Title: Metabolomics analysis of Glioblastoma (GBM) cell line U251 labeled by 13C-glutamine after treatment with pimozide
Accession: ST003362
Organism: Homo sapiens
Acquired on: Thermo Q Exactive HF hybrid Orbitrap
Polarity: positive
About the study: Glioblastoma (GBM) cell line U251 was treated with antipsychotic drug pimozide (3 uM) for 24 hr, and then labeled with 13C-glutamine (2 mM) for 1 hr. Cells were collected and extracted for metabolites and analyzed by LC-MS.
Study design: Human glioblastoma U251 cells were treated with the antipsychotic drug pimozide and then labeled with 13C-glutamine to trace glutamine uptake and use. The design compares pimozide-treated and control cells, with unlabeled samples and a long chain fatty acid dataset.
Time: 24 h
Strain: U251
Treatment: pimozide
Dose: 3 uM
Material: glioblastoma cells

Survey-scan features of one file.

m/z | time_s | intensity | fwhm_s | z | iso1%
84.055 | 86 | 3.1e5 | 1 | - | -
84.055 | 88 | 3.6e5 | 1 | - | -
94.052 | 91 | 1.1e6 | 1 | 1 | 6
161.082 | 91 | 9.1e5 | 1 | 1 | 8
126.066 | 91 | 8.3e5 | 1 | 1 | 5
107.060 | 91 | 7.1e5 | 1 | 1 | 7
149.082 | 91 | 4.8e5 | 1 | 1 | 8
100.063 | 91 | 2.7e5 | 1 | - | -
124.087 | 91 | 2.0e5 | 1 | - | -
140.058 | 91 | 2.0e5 | 1 | 1 | 5
95.060 | 91 | 1.8e5 | 1 | 1 | 4
93.044 | 91 | 1.8e5 | 1 | - | -
67.029 | 91 | 1.7e5 | 1 | - | -
68.049 | 91 | 8.9e5 | 1 | 1 | 4
80.037 | 91 | 1.8e5 | 3 | - | -
110.071 | 92 | 6.5e5 | 1 | - | -
83.049 | 92 | 4.9e5 | 1 | - | -
96.044 | 92 | 2.6e5 | 1 | - | -
172.976 | 92 | 1.2e6 | 0 | - | -
96.514 | 92 | 1.1e6 | 0 | - | -
111.020 | 92 | 1.1e6 | 1 | - | -
182.961 | 92 | 8.8e5 | 0 | - | -
126.972 | 92 | 8.2e5 | 1 | - | -
154.967 | 92 | 7.4e5 | 0 | - | -
153.979 | 92 | 6.7e5 | 1 | - | -
88.004 | 92 | 5.9e5 | 0 | - | -
102.115 | 92 | 5.1e5 | 1 | - | -
159.969 | 92 | 4.7e5 | 1 | - | -
158.961 | 92 | 4.5e5 | 1 | - | -
120.102 | 92 | 4.2e5 | 1 | - | -
89.023 | 92 | 3.8e5 | 1 | - | -
97.028 | 92 | 3.8e5 | 1 | - | -
114.963 | 92 | 3.2e5 | 0 | - | -
112.018 | 92 | 3.2e5 | 1 | - | -
250.093 | 92 | 2.9e5 | 1 | - | -
93.602 | 92 | 2.8e5 | 1 | - | -
86.006 | 92 | 2.4e5 | 0 | - | -
137.059 | 92 | 1.8e5 | 1 | - | -
113.096 | 92 | 1.6e5 | 1 | - | -
77.999 | 92 | 8.8e5 | 1 | - | -
149.940 | 92 | 8.7e5 | 1 | - | -
200.973 | 92 | 8.4e5 | 1 | - | -
193.930 | 92 | 6.3e5 | 1 | - | -
194.966 | 92 | 4.9e5 | 1 | - | -
92.033 | 92 | 4.6e5 | 1 | - | -
154.990 | 92 | 4.5e5 | 1 | - | -
203.053 | 92 | 4.5e5 | 1 | - | -
167.104 | 92 | 4.4e5 | 1 | - | -
289.965 | 92 | 4.2e5 | 1 | - | -
107.517 | 92 | 4.0e5 | 1 | - | -
348.069 | 92 | 3.8e5 | 1 | - | -
620.932 | 92 | 3.6e5 | 2 | - | -
96.009 | 92 | 3.1e5 | 1 | - | -
213.109 | 92 | 2.2e5 | 1 | - | -
277.102 | 92 | 1.6e5 | 1 | - | -
109.101 | 92 | 1.3e6 | 2 | 1 | 8
174.033 | 92 | 1.1e6 | 1 | - | -
182.002 | 92 | 1.0e6 | 1 | - | -
213.146 | 92 | 9.5e5 | 3 | 1 | 7
178.071 | 92 | 8.5e5 | 2 | - | -
64.016 | 92 | 8.2e5 | 5 | - | -
133.561 | 92 | 6.4e5 | 2 | - | -
144.065 | 92 | 5.3e5 | 2 | - | -
198.980 | 92 | 5.2e5 | 1 | - | -
127.111 | 92 | 4.0e5 | 2 | - | -
204.988 | 92 | 3.9e5 | 1 | - | -
147.076 | 92 | 3.7e5 | 4 | - | -
106.068 | 92 | 3.5e5 | 4 | - | -
192.097 | 92 | 3.4e5 | 1 | - | -
131.081 | 92 | 3.2e5 | 3 | - | -
158.154 | 92 | 3.1e5 | 2 | - | -
175.059 | 92 | 2.9e5 | 1 | - | -
339.009 | 92 | 2.8e5 | 1 | - | -
413.954 | 92 | 2.6e5 | 1 | - | -
144.138 | 92 | 2.3e5 | 1 | - | -
304.113 | 92 | 2.2e5 | 1 | - | -
214.051 | 92 | 2.0e5 | 1 | - | -
441.296 | 92 | 1.8e5 | 1 | - | -
184.058 | 92 | 1.8e5 | 1 | - | -
122.027 | 92 | 1.7e5 | 2 | - | -
134.027 | 92 | 8.4e5 | 4 | - | -
74.096 | 92 | 7.6e5 | 4 | - | -
133.074 | 92 | 6.9e5 | 4 | - | -
151.070 | 92 | 6.7e5 | 3 | - | -
148.112 | 92 | 6.6e5 | 6 | - | -
76.039 | 92 | 6.1e5 | 4 | - | -
186.019 | 92 | 5.2e5 | 1 | - | -
332.094 | 92 | 4.5e5 | 4 | - | -
223.063 | 92 | 3.5e5 | 1 | - | -
151.090 | 92 | 3.3e5 | 4 | - | -
134.045 | 92 | 3.2e5 | 3 | - | -
134.057 | 92 | 3.2e5 | 1 | - | -
176.037 | 92 | 3.0e5 | 2 | - | -
210.098 | 92 | 2.3e5 | 1 | - | -
145.122 | 92 | 1.9e5 | 2 | - | -
263.087 | 92 | 1.7e5 | 1 | - | -
203.984 | 92 | 1.6e5 | 1 | - | -
174.075 | 92 | 1.1e6 | 6 | - | -
144.047 | 92 | 6.9e5 | 4 | - | -
267.106 | 92 | 6.7e5 | 4 | - | -
